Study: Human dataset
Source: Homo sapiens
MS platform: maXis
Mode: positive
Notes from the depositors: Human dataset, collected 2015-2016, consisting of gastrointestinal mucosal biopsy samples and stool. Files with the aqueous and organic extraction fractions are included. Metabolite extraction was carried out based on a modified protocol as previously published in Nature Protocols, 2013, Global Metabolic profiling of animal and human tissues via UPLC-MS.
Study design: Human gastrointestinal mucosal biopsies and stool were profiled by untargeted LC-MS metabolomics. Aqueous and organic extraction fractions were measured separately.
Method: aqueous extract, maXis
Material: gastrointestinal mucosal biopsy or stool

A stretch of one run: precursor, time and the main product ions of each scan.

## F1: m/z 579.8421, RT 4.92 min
m/z 102.0671 -- 150, 124.0800 -- 90, 129.1014 -- 153, 131.0695 -- 73, 133.0858 -- 999, 134.0896 -- 104, 144.0760 -- 586, 146.0934 -- 84, 155.0967 -- 116, 166.0893 -- 502, 175.0972 -- 111, 177.1118 -- 935, 178.1148 -- 98, 188.1024 -- 279, 210.1125 -- 85, 213.0859 -- 79, 221.1373 -- 308, 232.1287 -- 94, 265.1652 -- 79, 309.1875 -- 80, 419.2250 -- 77, 435.2208 -- 89

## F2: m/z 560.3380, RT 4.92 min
m/z 102.0670 -- 504, 110.0694 -- 50, 111.0715 -- 56, 113.0590 -- 37, 117.0912 -- 39, 120.0790 -- 69, 124.0803 -- 373, 129.1028 -- 63, 131.0712 -- 77, 133.0856 -- 999, 134.0891 -- 61, 146.0938 -- 184, 155.0978 -- 290, 168.1064 -- 65, 175.0935 -- 62, 177.1112 -- 628, 178.1130 -- 76, 179.1191 -- 50, 199.1254 -- 49, 221.1370 -- 100, 226.1496 -- 47, 283.1710 -- 42

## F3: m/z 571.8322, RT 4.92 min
m/z 102.0666 -- 137, 110.0705 -- 50, 124.0797 -- 107, 131.0706 -- 63, 133.0857 -- 999, 134.0890 -- 94, 144.0762 -- 616, 146.0925 -- 95, 155.0981 -- 112, 166.0892 -- 371, 175.0956 -- 70, 177.1113 -- 835, 178.1142 -- 110, 188.1024 -- 167, 221.1377 -- 238, 305.1508 -- 47, 331.1703 -- 67, 349.1865 -- 52, 375.2011 -- 81, 435.2202 -- 51, 523.2659 -- 50, 567.3015 -- 55

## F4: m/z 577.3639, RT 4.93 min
m/z 102.0674 -- 100, 122.0626 -- 39, 124.0799 -- 107, 131.0686 -- 60, 133.0856 -- 999, 144.0767 -- 501, 146.0938 -- 93, 155.0992 -- 106, 166.0895 -- 329, 175.0956 -- 59, 177.1116 -- 656, 178.1159 -- 45, 188.1031 -- 185, 199.1229 -- 40, 210.1160 -- 60, 221.1374 -- 291, 233.0688 -- 39, 265.1628 -- 100, 283.1722 -- 39, 331.1698 -- 44, 435.2146 -- 39, 479.2440 -- 49

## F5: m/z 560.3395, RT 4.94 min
m/z 102.0676 -- 554, 110.0714 -- 146, 111.0729 -- 89, 120.0808 -- 117, 124.0801 -- 314, 129.1014 -- 120, 131.0697 -- 111, 133.0855 -- 999, 136.0754 -- 65, 146.0936 -- 223, 155.0984 -- 227, 159.0986 -- 79, 171.1121 -- 110, 175.0976 -- 60, 177.1106 -- 395, 178.1127 -- 48, 209.1015 -- 47, 210.1037 -- 48, 221.1383 -- 70, 240.1310 -- 51, 398.2720 -- 47, 469.3116 -- 71

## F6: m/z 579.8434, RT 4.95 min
m/z 102.0671 -- 85, 122.0638 -- 82, 124.0800 -- 107, 129.1028 -- 71, 131.0674 -- 66, 133.0856 -- 999, 144.0759 -- 448, 146.0945 -- 61, 155.0985 -- 67, 166.0888 -- 345, 177.1110 -- 719, 178.1147 -- 55, 188.1033 -- 157, 201.1223 -- 52, 210.1166 -- 51, 221.1356 -- 328, 232.1288 -- 51, 265.1630 -- 51, 331.1695 -- 66, 375.2000 -- 57, 435.2171 -- 62, 523.2650 -- 57

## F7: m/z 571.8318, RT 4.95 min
m/z 120.0785 -- 113, 122.0620 -- 94, 124.0781 -- 94, 129.1025 -- 164, 133.0854 -- 999, 134.0928 -- 177, 144.0760 -- 445, 155.0960 -- 105, 159.0908 -- 125, 166.0898 -- 326, 175.0964 -- 143, 177.1116 -- 864, 187.1083 -- 96, 188.1019 -- 117, 201.1245 -- 132, 213.0859 -- 108, 215.1092 -- 121, 217.0992 -- 98, 221.1365 -- 280, 243.1215 -- 95, 287.1451 -- 138, 391.1909 -- 96

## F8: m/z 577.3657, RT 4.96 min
m/z 102.0663 -- 380, 110.0733 -- 220, 129.0998 -- 294, 131.0706 -- 211, 133.0854 -- 999, 144.0756 -- 584, 146.0927 -- 206, 155.0808 -- 185, 166.0876 -- 383, 173.1308 -- 206, 177.1118 -- 888, 178.1206 -- 134, 183.1116 -- 206, 187.1053 -- 183, 210.1210 -- 137, 213.0882 -- 215, 221.1382 -- 209, 226.1611 -- 232, 347.1703 -- 153, 375.1968 -- 195, 399.2738 -- 154, 523.2728 -- 147

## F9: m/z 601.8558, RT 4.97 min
m/z 102.0653 -- 132, 110.0720 -- 65, 117.0920 -- 85, 120.0831 -- 74, 133.0856 -- 999, 144.0761 -- 682, 155.0975 -- 127, 166.0900 -- 584, 177.1113 -- 564, 188.1020 -- 205, 199.0920 -- 97, 199.1166 -- 93, 210.1132 -- 177, 221.1362 -- 292, 243.1636 -- 74, 265.1633 -- 75, 270.1615 -- 73, 283.1765 -- 71, 309.1966 -- 78, 375.1986 -- 65, 435.2153 -- 71, 525.2770 -- 93

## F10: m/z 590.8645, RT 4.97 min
m/z 102.0661 -- 142, 110.0716 -- 48, 111.0716 -- 43, 124.0799 -- 158, 129.1007 -- 93, 133.0856 -- 999, 134.0887 -- 67, 144.0760 -- 261, 146.0928 -- 87, 155.0982 -- 224, 166.0900 -- 196, 175.0945 -- 47, 177.1117 -- 659, 178.1145 -- 78, 188.1020 -- 110, 199.1252 -- 142, 210.1137 -- 45, 221.1376 -- 166, 265.1637 -- 77, 287.1464 -- 50, 331.1725 -- 45, 463.2450 -- 55

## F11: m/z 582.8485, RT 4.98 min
m/z 102.0671 -- 382, 113.0584 -- 53, 117.0906 -- 37, 124.0804 -- 359, 131.0688 -- 27, 133.0857 -- 999, 134.0885 -- 74, 142.0886 -- 25, 146.0934 -- 224, 155.0986 -- 201, 159.0973 -- 41, 168.1091 -- 106, 175.0947 -- 52, 177.1112 -- 522, 178.1143 -- 42, 183.1096 -- 27, 187.1038 -- 32, 199.1088 -- 36, 200.1375 -- 29, 221.1370 -- 106, 226.1199 -- 26, 558.0167 -- 30

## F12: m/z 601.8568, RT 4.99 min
m/z 102.0672 -- 94, 117.0888 -- 42, 122.0628 -- 47, 124.0807 -- 80, 131.0713 -- 47, 133.0856 -- 999, 134.0884 -- 84, 144.0761 -- 495, 155.0989 -- 50, 166.0889 -- 390, 175.0950 -- 46, 177.1116 -- 640, 178.1170 -- 66, 188.1013 -- 160, 199.0918 -- 40, 210.1155 -- 40, 221.1375 -- 181, 232.1287 -- 38, 265.1641 -- 59, 287.1466 -- 38, 331.1720 -- 37, 419.2239 -- 44

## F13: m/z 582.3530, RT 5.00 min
m/z 102.0675 -- 505, 111.0724 -- 83, 113.0598 -- 48, 115.0744 -- 58, 117.0931 -- 81, 120.0789 -- 71, 124.0803 -- 326, 129.1017 -- 66, 131.0703 -- 64, 133.0857 -- 999, 134.0889 -- 84, 141.1068 -- 41, 146.0929 -- 210, 155.0986 -- 252, 156.0999 -- 58, 159.0977 -- 41, 164.1024 -- 41, 168.1060 -- 51, 175.0959 -- 94, 177.1118 -- 529, 199.1253 -- 55, 221.1369 -- 153

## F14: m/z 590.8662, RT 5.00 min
m/z 102.0673 -- 218, 120.0813 -- 56, 124.0794 -- 173, 131.0713 -- 83, 133.0859 -- 999, 134.0887 -- 52, 135.1005 -- 44, 144.0760 -- 267, 146.0934 -- 50, 155.0997 -- 76, 166.0895 -- 128, 168.1093 -- 51, 175.0975 -- 51, 177.1114 -- 591, 178.1143 -- 51, 188.1027 -- 70, 221.1372 -- 144, 226.1528 -- 49, 256.1029 -- 44, 265.1650 -- 56, 391.1953 -- 45, 589.3093 -- 44

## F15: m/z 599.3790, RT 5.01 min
m/z 102.0671 -- 145, 111.0731 -- 73, 124.0789 -- 209, 129.1006 -- 110, 131.0723 -- 120, 133.0854 -- 999, 134.0891 -- 136, 144.0766 -- 534, 146.0933 -- 85, 155.0984 -- 163, 166.0882 -- 301, 175.0963 -- 107, 177.1116 -- 815, 178.1171 -- 141, 188.1031 -- 166, 199.0941 -- 121, 210.1167 -- 160, 221.1376 -- 374, 243.1552 -- 86, 265.1613 -- 92, 375.1978 -- 91, 435.2182 -- 78

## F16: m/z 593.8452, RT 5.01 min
m/z 102.0677 -- 274, 120.0793 -- 123, 122.0641 -- 146, 124.0788 -- 113, 129.1016 -- 118, 131.0699 -- 121, 133.0860 -- 841, 134.0898 -- 125, 136.0765 -- 157, 144.0765 -- 524, 155.0985 -- 154, 166.0894 -- 426, 175.0950 -- 113, 177.1116 -- 999, 178.1121 -- 103, 188.1037 -- 116, 199.0930 -- 103, 201.1237 -- 101, 221.1399 -- 287, 287.1494 -- 110, 303.1391 -- 135, 481.2628 -- 103

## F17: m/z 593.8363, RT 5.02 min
m/z 127.0522 -- 191, 129.1009 -- 193, 133.0838 -- 999, 135.0878 -- 233, 144.0706 -- 564, 166.0853 -- 180, 177.1098 -- 289, 199.0967 -- 217, 201.1232 -- 275, 211.1041 -- 211, 213.0846 -- 180, 221.1321 -- 201, 226.1502 -- 389, 245.1326 -- 215, 267.1195 -- 235, 327.2000 -- 245, 362.1907 -- 227, 419.2125 -- 177, 427.2145 -- 169, 441.2255 -- 177, 486.2102 -- 223, 490.7132 -- 183

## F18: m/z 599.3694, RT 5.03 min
m/z 110.0723 -- 263, 120.0781 -- 302, 129.0993 -- 432, 133.0829 -- 999, 136.0727 -- 290, 144.0725 -- 639, 146.0924 -- 401, 155.0777 -- 293, 173.1299 -- 296, 177.1070 -- 794, 187.1035 -- 280, 199.1159 -- 310, 201.1212 -- 282, 213.0848 -- 459, 217.1313 -- 260, 221.1341 -- 304, 240.1290 -- 429, 245.0681 -- 266, 343.1570 -- 260, 429.2230 -- 307, 453.1869 -- 293, 578.2722 -- 374

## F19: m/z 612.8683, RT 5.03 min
m/z 102.0664 -- 143, 117.0888 -- 42, 124.0784 -- 142, 129.1007 -- 38, 131.0678 -- 56, 133.0839 -- 999, 134.0870 -- 68, 144.0740 -- 286, 146.0915 -- 98, 155.0964 -- 170, 157.0816 -- 28, 166.0868 -- 155, 168.1044 -- 34, 175.0920 -- 60, 177.1095 -- 756, 178.1121 -- 51, 188.0999 -- 89, 199.1203 -- 59, 210.1127 -- 44, 221.1348 -- 173, 265.1586 -- 63, 309.1859 -- 40

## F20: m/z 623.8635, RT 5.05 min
m/z 133.0847 -- 86, 144.0748 -- 55, 166.0870 -- 36, 177.1099 -- 57, 221.1350 -- 25, 393.9648 -- 29, 455.9804 -- 24, 475.9878 -- 24, 477.9821 -- 51, 539.9990 -- 124, 558.0087 -- 40, 622.0227 -- 999

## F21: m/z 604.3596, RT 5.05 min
m/z 102.0658 -- 328, 110.0695 -- 28, 111.0722 -- 63, 113.0599 -- 29, 115.0736 -- 49, 117.0891 -- 49, 124.0782 -- 231, 129.0983 -- 48, 131.0682 -- 68, 133.0841 -- 999, 134.0888 -- 58, 142.0899 -- 27, 146.0921 -- 173, 155.0964 -- 277, 175.0932 -- 59, 177.1098 -- 423, 178.1134 -- 58, 185.0887 -- 34, 199.1245 -- 62, 221.1347 -- 102, 226.1508 -- 34, 265.1603 -- 30

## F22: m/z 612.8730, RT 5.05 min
m/z 89.0588 -- 38, 102.0659 -- 150, 111.0690 -- 53, 120.0799 -- 38, 124.0786 -- 242, 131.0661 -- 52, 133.0839 -- 999, 134.0858 -- 130, 144.0740 -- 223, 146.0927 -- 118, 155.0974 -- 159, 166.0866 -- 154, 168.1055 -- 47, 175.0945 -- 66, 177.1092 -- 541, 178.1118 -- 56, 188.0993 -- 50, 199.1234 -- 53, 221.1338 -- 231, 265.1621 -- 71, 309.1823 -- 44, 611.3175 -- 53

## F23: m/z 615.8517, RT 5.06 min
m/z 101.0688 -- 66, 102.0655 -- 148, 110.0675 -- 58, 124.0787 -- 155, 129.1022 -- 111, 131.0678 -- 111, 133.0843 -- 999, 134.0861 -- 163, 144.0752 -- 331, 146.0903 -- 75, 155.0971 -- 108, 159.0945 -- 88, 166.0870 -- 314, 177.1097 -- 696, 179.1150 -- 56, 188.1014 -- 111, 221.1353 -- 166, 226.1505 -- 64, 265.1606 -- 86, 375.1903 -- 62, 419.2235 -- 53, 435.2134 -- 54

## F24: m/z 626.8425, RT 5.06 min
m/z 102.0645 -- 39, 110.0686 -- 29, 129.1000 -- 85, 133.0836 -- 200, 144.0761 -- 140, 166.0889 -- 106, 173.1216 -- 33, 177.1098 -- 185, 178.1139 -- 32, 188.1015 -- 47, 213.0858 -- 28, 221.1364 -- 55, 240.1290 -- 31, 419.2223 -- 31, 542.0079 -- 30, 623.0238 -- 76, 623.3335 -- 35, 623.8318 -- 36, 624.0273 -- 226, 624.3348 -- 46, 625.0392 -- 39, 626.8424 -- 999

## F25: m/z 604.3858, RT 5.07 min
m/z 102.0713 -- 318, 110.0724 -- 175, 111.0748 -- 181, 117.0972 -- 160, 120.0834 -- 269, 124.0837 -- 417, 129.1057 -- 505, 130.0682 -- 137, 133.0900 -- 999, 136.0775 -- 217, 141.1054 -- 187, 143.1225 -- 172, 146.1093 -- 141, 155.1024 -- 219, 175.1090 -- 135, 177.1147 -- 529, 187.1154 -- 216, 201.1284 -- 210, 221.1471 -- 271, 229.1606 -- 214, 300.1819 -- 137, 493.2845 -- 167

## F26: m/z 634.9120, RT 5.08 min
m/z 102.0711 -- 155, 124.0845 -- 181, 131.0748 -- 34, 133.0900 -- 999, 134.0947 -- 72, 144.0817 -- 354, 146.0984 -- 122, 155.1033 -- 185, 166.0942 -- 219, 168.1118 -- 37, 175.1022 -- 85, 177.1175 -- 724, 178.1209 -- 80, 188.1098 -- 132, 199.1310 -- 79, 201.1229 -- 34, 210.1223 -- 40, 221.1442 -- 241, 243.1599 -- 34, 265.1720 -- 71, 283.1833 -- 55, 419.2374 -- 34

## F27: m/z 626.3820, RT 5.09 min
m/z 102.0704 -- 363, 111.0760 -- 28, 113.0629 -- 33, 115.0797 -- 31, 117.0952 -- 36, 124.0840 -- 310, 131.0751 -- 53, 133.0900 -- 999, 134.0937 -- 55, 146.0983 -- 177, 155.1038 -- 215, 157.0927 -- 28, 168.1114 -- 50, 175.1027 -- 57, 177.1176 -- 494, 178.1212 -- 41, 199.1303 -- 67, 221.1448 -- 65, 541.0274 -- 33, 622.0486 -- 30, 623.0510 -- 344, 624.0519 -- 168

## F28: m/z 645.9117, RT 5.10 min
m/z 102.0723 -- 53, 122.0696 -- 99, 124.0848 -- 78, 131.0745 -- 66, 133.0914 -- 999, 134.0948 -- 81, 144.0825 -- 667, 155.1044 -- 85, 166.0970 -- 338, 175.1041 -- 110, 177.1194 -- 646, 178.1214 -- 92, 188.1103 -- 197, 199.1033 -- 62, 210.1241 -- 105, 221.1473 -- 217, 239.1559 -- 51, 254.1517 -- 61, 265.1766 -- 80, 331.1884 -- 50, 463.2708 -- 51, 569.3391 -- 49

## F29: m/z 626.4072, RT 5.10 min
m/z 102.0721 -- 452, 110.0749 -- 49, 111.0759 -- 44, 124.0860 -- 311, 129.1089 -- 42, 131.0769 -- 51, 133.0914 -- 891, 146.1006 -- 210, 155.1042 -- 183, 159.1080 -- 54, 168.1133 -- 77, 175.1045 -- 57, 177.1191 -- 447, 199.1340 -- 54, 221.1486 -- 81, 223.1648 -- 40, 479.0188 -- 53, 540.0234 -- 52, 541.0293 -- 92, 622.0555 -- 86, 623.0579 -- 999, 624.0598 -- 359

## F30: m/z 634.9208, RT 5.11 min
m/z 102.0718 -- 304, 113.0651 -- 51, 120.0859 -- 47, 124.0847 -- 265, 129.1061 -- 63, 131.0763 -- 74, 133.0913 -- 999, 134.0956 -- 65, 144.0830 -- 335, 146.0990 -- 171, 155.1052 -- 176, 159.1022 -- 57, 166.0964 -- 257, 177.1188 -- 599, 178.1215 -- 110, 199.1114 -- 80, 199.1335 -- 92, 219.1312 -- 45, 221.1475 -- 221, 265.1714 -- 88, 283.1884 -- 45, 525.3060 -- 45

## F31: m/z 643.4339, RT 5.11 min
m/z 102.0713 -- 114, 124.0856 -- 67, 129.1069 -- 152, 131.0760 -- 102, 133.0914 -- 999, 134.0937 -- 71, 144.0820 -- 498, 146.0994 -- 111, 155.1034 -- 113, 166.0972 -- 408, 175.1063 -- 62, 177.1196 -- 771, 178.1251 -- 98, 188.1101 -- 217, 210.1237 -- 91, 221.1464 -- 277, 240.1188 -- 84, 262.1380 -- 82, 265.1790 -- 71, 375.2130 -- 64, 479.2657 -- 67, 551.3293 -- 61

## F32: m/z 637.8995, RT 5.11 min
m/z 102.0720 -- 205, 120.0874 -- 180, 124.0853 -- 121, 129.1082 -- 248, 133.0921 -- 999, 134.0965 -- 130, 144.0822 -- 305, 147.1207 -- 104, 166.0979 -- 379, 177.1196 -- 551, 178.1250 -- 88, 187.1530 -- 128, 188.1089 -- 183, 199.0989 -- 110, 199.1354 -- 78, 201.1298 -- 88, 210.1240 -- 85, 221.1478 -- 190, 309.2061 -- 80, 312.1747 -- 76, 331.1858 -- 92, 435.2398 -- 91

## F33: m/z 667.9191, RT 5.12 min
m/z 102.0708 -- 120, 122.0663 -- 65, 124.0850 -- 56, 129.1052 -- 72, 133.0907 -- 999, 134.0934 -- 106, 144.0816 -- 554, 155.1030 -- 105, 166.0952 -- 427, 175.1015 -- 73, 177.1178 -- 878, 178.1207 -- 77, 188.1097 -- 336, 199.0997 -- 54, 199.1309 -- 82, 210.1230 -- 154, 221.1453 -- 317, 239.1531 -- 55, 243.1553 -- 68, 265.1714 -- 85, 353.2277 -- 56, 622.0487 -- 190

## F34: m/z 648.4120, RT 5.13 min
m/z 102.0709 -- 273, 111.0764 -- 42, 113.0626 -- 36, 115.0779 -- 27, 117.0943 -- 38, 120.0841 -- 27, 124.0853 -- 260, 129.1060 -- 44, 131.0753 -- 57, 133.0902 -- 999, 134.0927 -- 98, 146.0982 -- 195, 155.1039 -- 142, 168.1114 -- 42, 169.0996 -- 28, 175.1027 -- 59, 177.1176 -- 459, 178.1204 -- 34, 190.1269 -- 26, 199.1307 -- 67, 221.1451 -- 92, 265.1739 -- 43

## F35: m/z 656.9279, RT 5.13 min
m/z 102.0701 -- 155, 111.0764 -- 36, 117.0957 -- 54, 124.0842 -- 168, 131.0744 -- 56, 133.0904 -- 999, 134.0926 -- 85, 144.0811 -- 259, 146.0990 -- 95, 155.1034 -- 155, 166.0951 -- 132, 175.1017 -- 59, 177.1178 -- 713, 178.1210 -- 51, 188.1091 -- 58, 199.0995 -- 36, 199.1312 -- 86, 219.1282 -- 34, 221.1460 -- 193, 265.1736 -- 51, 309.2002 -- 41, 353.2293 -- 34

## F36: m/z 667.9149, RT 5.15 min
m/z 102.0700 -- 86, 124.0841 -- 82, 129.1055 -- 87, 131.0734 -- 63, 133.0893 -- 999, 134.0935 -- 84, 135.1022 -- 64, 144.0801 -- 653, 146.0982 -- 64, 155.1013 -- 80, 166.0944 -- 360, 175.1025 -- 116, 177.1168 -- 744, 178.1206 -- 100, 188.1076 -- 240, 199.1281 -- 85, 210.1200 -- 107, 221.1438 -- 252, 232.1343 -- 95, 265.1703 -- 112, 375.2057 -- 68, 622.0486 -- 222

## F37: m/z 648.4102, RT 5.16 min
m/z 102.0707 -- 298, 110.0752 -- 80, 111.0748 -- 66, 120.0856 -- 84, 124.0849 -- 420, 129.1056 -- 110, 133.0900 -- 999, 134.0947 -- 53, 146.0977 -- 188, 155.1029 -- 175, 159.1036 -- 64, 168.1098 -- 89, 177.1179 -- 430, 199.1284 -- 86, 201.1238 -- 59, 221.1445 -- 104, 229.1585 -- 81, 241.0860 -- 56, 265.1661 -- 54, 284.1440 -- 59, 511.7893 -- 53, 555.3077 -- 62

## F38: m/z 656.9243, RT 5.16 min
m/z 102.0707 -- 214, 110.0743 -- 87, 111.0772 -- 105, 120.0828 -- 89, 124.0839 -- 118, 129.1043 -- 118, 131.0732 -- 92, 133.0891 -- 999, 134.0894 -- 104, 136.0812 -- 97, 144.0794 -- 272, 146.0954 -- 112, 155.1025 -- 153, 166.0952 -- 111, 175.1004 -- 106, 177.1167 -- 625, 178.1186 -- 102, 187.1469 -- 64, 188.1102 -- 72, 199.1285 -- 61, 221.1438 -- 263, 655.3737 -- 61

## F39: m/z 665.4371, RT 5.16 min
m/z 102.0695 -- 132, 120.0834 -- 150, 124.0854 -- 129, 129.1069 -- 161, 133.0893 -- 999, 136.0788 -- 122, 144.0800 -- 495, 166.0957 -- 259, 175.1004 -- 126, 177.1168 -- 440, 188.1082 -- 127, 199.0986 -- 100, 200.1414 -- 88, 210.1198 -- 129, 221.1444 -- 287, 226.1574 -- 94, 243.1525 -- 173, 283.1787 -- 135, 481.2804 -- 89, 540.0277 -- 130, 622.0448 -- 637, 623.0477 -- 180

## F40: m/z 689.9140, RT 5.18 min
m/z 102.0675 -- 78, 117.0924 -- 46, 124.0809 -- 56, 131.0700 -- 73, 133.0864 -- 999, 134.0907 -- 75, 144.0776 -- 626, 155.0997 -- 105, 166.0909 -- 517, 175.0971 -- 68, 177.1129 -- 687, 178.1156 -- 80, 188.1043 -- 202, 199.1241 -- 55, 210.1167 -- 101, 221.1387 -- 259, 222.1424 -- 48, 232.1310 -- 58, 265.1653 -- 85, 287.1459 -- 49, 309.1917 -- 50, 569.3132 -- 40

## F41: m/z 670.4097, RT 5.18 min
m/z 89.0617 -- 24, 102.0683 -- 444, 111.0737 -- 69, 117.0903 -- 46, 124.0807 -- 244, 131.0713 -- 59, 132.0767 -- 22, 133.0868 -- 999, 134.0905 -- 90, 146.0933 -- 213, 155.0992 -- 156, 159.1043 -- 37, 168.1080 -- 33, 175.0982 -- 48, 177.1128 -- 505, 178.1151 -- 44, 199.1271 -- 60, 201.1183 -- 23, 221.1392 -- 80, 265.1642 -- 35, 309.1911 -- 20, 622.0336 -- 28

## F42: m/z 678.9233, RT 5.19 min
m/z 89.0581 -- 37, 102.0679 -- 139, 111.0729 -- 37, 117.0908 -- 43, 124.0809 -- 132, 131.0710 -- 63, 133.0869 -- 999, 134.0907 -- 75, 144.0771 -- 281, 146.0950 -- 89, 155.0995 -- 165, 166.0910 -- 192, 168.1090 -- 42, 175.0962 -- 91, 177.1129 -- 703, 178.1175 -- 48, 188.1033 -- 86, 199.1256 -- 72, 210.1173 -- 34, 219.1234 -- 41, 221.1387 -- 276, 265.1656 -- 60

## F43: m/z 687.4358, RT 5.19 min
m/z 102.0666 -- 72, 122.0621 -- 57, 124.0793 -- 119, 131.0713 -- 70, 133.0867 -- 999, 144.0771 -- 470, 146.0935 -- 69, 155.0988 -- 112, 166.0901 -- 377, 175.0963 -- 67, 177.1123 -- 624, 178.1170 -- 51, 188.1038 -- 195, 199.1240 -- 90, 210.1158 -- 86, 221.1394 -- 212, 232.1286 -- 58, 265.1639 -- 57, 283.1760 -- 46, 309.1903 -- 42, 540.0067 -- 49, 602.0294 -- 44

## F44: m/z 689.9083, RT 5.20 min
m/z 102.0673 -- 110, 110.0708 -- 72, 117.0900 -- 113, 124.0792 -- 168, 129.1005 -- 195, 131.0691 -- 98, 133.0860 -- 999, 134.0907 -- 93, 144.0761 -- 822, 146.0939 -- 69, 155.0976 -- 164, 159.0706 -- 75, 166.0893 -- 302, 177.1116 -- 865, 178.1158 -- 81, 188.1023 -- 151, 221.1371 -- 312, 265.1626 -- 137, 287.1461 -- 80, 309.1903 -- 71, 479.2360 -- 70, 602.0222 -- 132

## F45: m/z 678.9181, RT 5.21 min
m/z 102.0665 -- 106, 111.0733 -- 69, 117.0933 -- 71, 122.0624 -- 60, 124.0804 -- 102, 129.1017 -- 111, 130.0865 -- 61, 133.0849 -- 999, 134.0886 -- 115, 136.0745 -- 81, 144.0759 -- 170, 146.0953 -- 73, 155.0978 -- 174, 166.0898 -- 159, 168.1032 -- 72, 177.1119 -- 522, 178.1136 -- 90, 188.1000 -- 91, 221.1371 -- 119, 239.1494 -- 58, 283.1756 -- 71, 611.3243 -- 62

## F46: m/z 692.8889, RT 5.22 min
m/z 102.0672 -- 387, 117.0902 -- 74, 124.0804 -- 219, 129.1012 -- 101, 131.0690 -- 92, 133.0857 -- 999, 134.0882 -- 110, 146.0927 -- 207, 155.0990 -- 293, 166.0883 -- 52, 168.1067 -- 81, 175.0958 -- 107, 177.1116 -- 711, 199.1255 -- 81, 221.1377 -- 108, 240.0985 -- 79, 258.1079 -- 143, 265.1622 -- 49, 331.1607 -- 63, 357.1747 -- 63, 602.0198 -- 51, 692.8855 -- 349

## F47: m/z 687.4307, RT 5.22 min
m/z 102.0671 -- 458, 110.0701 -- 275, 115.0873 -- 216, 120.0831 -- 431, 129.1025 -- 310, 130.1057 -- 212, 133.0856 -- 899, 144.0759 -- 493, 155.0987 -- 266, 166.0864 -- 233, 173.1266 -- 304, 177.1107 -- 999, 187.1078 -- 223, 201.1272 -- 231, 213.0842 -- 335, 221.1358 -- 331, 226.1544 -- 377, 326.1692 -- 212, 520.0024 -- 233, 534.8229 -- 214, 602.0189 -- 535, 675.9462 -- 277

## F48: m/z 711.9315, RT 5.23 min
m/z 102.0688 -- 87, 124.0824 -- 79, 131.0727 -- 64, 133.0872 -- 999, 134.0901 -- 75, 144.0783 -- 603, 146.0943 -- 50, 155.1010 -- 67, 166.0915 -- 418, 175.0971 -- 79, 177.1138 -- 677, 178.1187 -- 38, 188.1050 -- 212, 199.1262 -- 57, 210.1194 -- 127, 221.1407 -- 225, 265.1666 -- 83, 309.1926 -- 61, 331.1712 -- 38, 375.2029 -- 59, 507.2784 -- 56, 701.3998 -- 44

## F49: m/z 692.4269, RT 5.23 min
m/z 89.0607 -- 48, 102.0687 -- 419, 111.0745 -- 96, 113.0611 -- 57, 117.0921 -- 65, 124.0817 -- 396, 129.1060 -- 55, 131.0719 -- 68, 133.0877 -- 999, 134.0916 -- 96, 146.0961 -- 248, 155.1009 -- 301, 159.1022 -- 52, 175.0976 -- 101, 177.1145 -- 634, 178.1161 -- 55, 190.1209 -- 46, 199.1259 -- 116, 221.1409 -- 88, 258.1096 -- 49, 540.0183 -- 48, 602.0271 -- 46

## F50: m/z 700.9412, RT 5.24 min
m/z 102.0680 -- 192, 111.0746 -- 40, 117.0928 -- 87, 124.0817 -- 122, 129.1014 -- 39, 131.0719 -- 104, 133.0875 -- 999, 144.0787 -- 228, 146.0963 -- 93, 155.1002 -- 195, 166.0917 -- 188, 175.0989 -- 75, 177.1141 -- 515, 178.1178 -- 68, 188.1052 -- 125, 199.1287 -- 59, 221.1395 -- 238, 222.1439 -- 38, 226.1556 -- 38, 265.1639 -- 79, 353.2200 -- 41, 699.3829 -- 43

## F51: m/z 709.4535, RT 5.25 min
m/z 102.0690 -- 152, 110.0729 -- 141, 122.0651 -- 82, 124.0821 -- 137, 129.1052 -- 86, 133.0871 -- 945, 144.0780 -- 474, 146.0943 -- 78, 155.1012 -- 174, 166.0904 -- 406, 175.0976 -- 167, 177.1145 -- 999, 178.1178 -- 113, 188.1063 -- 264, 199.0939 -- 83, 210.1187 -- 108, 221.1409 -- 296, 265.1668 -- 98, 309.1955 -- 108, 419.2227 -- 82, 479.2489 -- 77, 613.3477 -- 78

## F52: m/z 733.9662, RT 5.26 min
m/z 102.0715 -- 59, 131.0759 -- 65, 133.0914 -- 999, 144.0825 -- 561, 155.1045 -- 107, 166.0963 -- 541, 175.1023 -- 74, 177.1192 -- 746, 178.1228 -- 96, 188.1099 -- 365, 199.1344 -- 61, 201.1304 -- 63, 210.1238 -- 205, 221.1473 -- 272, 232.1378 -- 127, 254.1519 -- 81, 265.1746 -- 72, 276.1665 -- 53, 287.1552 -- 70, 309.2031 -- 66, 331.1862 -- 62, 435.2369 -- 54

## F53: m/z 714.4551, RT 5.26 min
m/z 102.0709 -- 193, 104.0576 -- 141, 110.0742 -- 107, 120.0863 -- 132, 124.0858 -- 344, 129.1075 -- 568, 133.0914 -- 999, 136.0811 -- 244, 146.1001 -- 125, 149.0807 -- 152, 155.1052 -- 276, 177.1194 -- 434, 186.1303 -- 97, 187.1514 -- 212, 199.1324 -- 89, 201.1322 -- 89, 215.1465 -- 141, 221.1456 -- 128, 260.1168 -- 301, 304.1265 -- 93, 373.2058 -- 110, 661.4327 -- 113

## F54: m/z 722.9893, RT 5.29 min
m/z 102.0729 -- 193, 117.0990 -- 61, 120.0882 -- 83, 124.0871 -- 87, 129.1089 -- 255, 133.0936 -- 999, 134.0958 -- 90, 136.0844 -- 138, 143.1246 -- 72, 144.0857 -- 257, 155.1075 -- 316, 166.1006 -- 129, 175.1057 -- 64, 177.1219 -- 647, 178.1243 -- 126, 187.1522 -- 65, 188.1143 -- 163, 199.1369 -- 171, 210.1295 -- 73, 221.1512 -- 311, 260.1219 -- 67, 721.4313 -- 64

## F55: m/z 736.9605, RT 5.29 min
m/z 102.0733 -- 72, 120.0882 -- 79, 124.0874 -- 106, 129.1107 -- 137, 131.0768 -- 43, 133.0939 -- 428, 144.0855 -- 209, 146.1024 -- 82, 155.1093 -- 94, 166.0998 -- 179, 175.1050 -- 74, 177.1219 -- 409, 178.1269 -- 59, 188.1150 -- 93, 199.1315 -- 62, 210.1262 -- 79, 221.1502 -- 97, 232.1411 -- 62, 265.1767 -- 45, 435.2394 -- 46, 733.9623 -- 45, 736.9590 -- 999

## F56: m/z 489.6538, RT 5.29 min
m/z 89.0632 -- 65, 102.0733 -- 408, 111.0804 -- 39, 124.0879 -- 292, 131.0781 -- 65, 132.0837 -- 33, 133.0939 -- 999, 134.0978 -- 84, 144.0844 -- 97, 146.1016 -- 155, 155.1065 -- 115, 166.0997 -- 70, 168.1155 -- 50, 174.0774 -- 48, 177.1222 -- 376, 178.1271 -- 78, 196.0957 -- 56, 199.1059 -- 33, 221.1506 -- 84, 227.1168 -- 37, 239.1595 -- 31, 393.2374 -- 31

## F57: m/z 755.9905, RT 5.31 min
m/z 102.0734 -- 68, 122.0702 -- 79, 124.0872 -- 57, 131.0770 -- 85, 133.0931 -- 999, 134.0963 -- 94, 144.0845 -- 634, 155.1072 -- 95, 166.0988 -- 505, 175.1054 -- 82, 177.1218 -- 836, 178.1259 -- 77, 188.1125 -- 329, 199.1356 -- 74, 210.1262 -- 164, 221.1503 -- 255, 232.1398 -- 110, 254.1550 -- 63, 265.1783 -- 60, 309.2076 -- 65, 657.4031 -- 60, 745.4595 -- 48

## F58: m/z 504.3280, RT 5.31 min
m/z 102.0730 -- 176, 124.0875 -- 169, 131.0669 -- 117, 133.0930 -- 999, 134.0972 -- 98, 137.0699 -- 97, 144.0844 -- 525, 146.1002 -- 134, 152.0654 -- 120, 155.1077 -- 100, 166.0992 -- 240, 174.0808 -- 167, 177.1210 -- 838, 188.1131 -- 111, 196.0966 -- 131, 221.1490 -- 241, 233.0829 -- 78, 243.1320 -- 82, 349.1996 -- 99, 393.2296 -- 99, 437.2585 -- 98, 481.2867 -- 85

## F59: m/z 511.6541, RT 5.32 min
m/z 113.0427 -- 105, 125.0312 -- 113, 133.0930 -- 738, 138.0395 -- 999, 144.0850 -- 481, 147.0459 -- 452, 151.0676 -- 125, 152.0672 -- 133, 160.0539 -- 719, 166.0982 -- 268, 174.0822 -- 127, 177.1214 -- 624, 178.1252 -- 102, 182.0683 -- 404, 188.1121 -- 162, 189.0530 -- 124, 204.0817 -- 280, 205.0264 -- 247, 221.1494 -- 170, 233.0813 -- 209, 249.0550 -- 161, 277.1101 -- 153

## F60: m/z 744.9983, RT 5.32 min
m/z 102.0734 -- 128, 110.0763 -- 57, 113.0661 -- 56, 124.0867 -- 190, 129.1096 -- 203, 133.0931 -- 999, 134.0951 -- 93, 136.0828 -- 74, 144.0840 -- 273, 146.1008 -- 66, 155.1070 -- 169, 166.0986 -- 137, 175.1074 -- 69, 177.1213 -- 782, 178.1256 -- 91, 188.1139 -- 177, 199.1358 -- 73, 210.1260 -- 61, 221.1498 -- 219, 243.1638 -- 69, 265.1783 -- 57, 309.2053 -- 57

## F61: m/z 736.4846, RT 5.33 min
m/z 102.0728 -- 342, 110.0762 -- 135, 111.0769 -- 95, 113.0675 -- 88, 117.0978 -- 154, 120.0882 -- 163, 124.0863 -- 305, 129.1091 -- 340, 131.0782 -- 129, 133.0934 -- 999, 136.0815 -- 126, 146.1009 -- 142, 155.1075 -- 324, 168.1172 -- 165, 177.1209 -- 813, 186.1322 -- 92, 199.1352 -- 215, 201.0977 -- 116, 201.1350 -- 129, 221.1504 -- 241, 240.1493 -- 95, 260.1191 -- 139

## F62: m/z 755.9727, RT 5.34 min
m/z 102.0706 -- 181, 110.0747 -- 67, 117.0970 -- 81, 120.0831 -- 107, 124.0832 -- 199, 129.1062 -- 91, 131.0751 -- 108, 133.0898 -- 999, 134.0925 -- 127, 144.0812 -- 288, 146.0973 -- 113, 155.1024 -- 152, 166.0952 -- 385, 175.1010 -- 92, 177.1179 -- 756, 178.1198 -- 61, 210.1204 -- 106, 219.1285 -- 142, 221.1443 -- 230, 232.1357 -- 65, 287.1579 -- 63, 731.9526 -- 65

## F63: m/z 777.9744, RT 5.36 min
m/z 104.0542 -- 157, 110.0725 -- 155, 120.0826 -- 161, 129.1038 -- 663, 133.0876 -- 999, 136.0777 -- 202, 144.0789 -- 606, 149.0768 -- 164, 166.0921 -- 513, 175.0981 -- 161, 177.1140 -- 966, 186.1279 -- 154, 187.1471 -- 321, 188.1042 -- 336, 210.1184 -- 221, 215.1408 -- 237, 221.1414 -- 260, 232.1310 -- 167, 260.1099 -- 460, 300.1225 -- 156, 373.1941 -- 181, 725.9399 -- 221
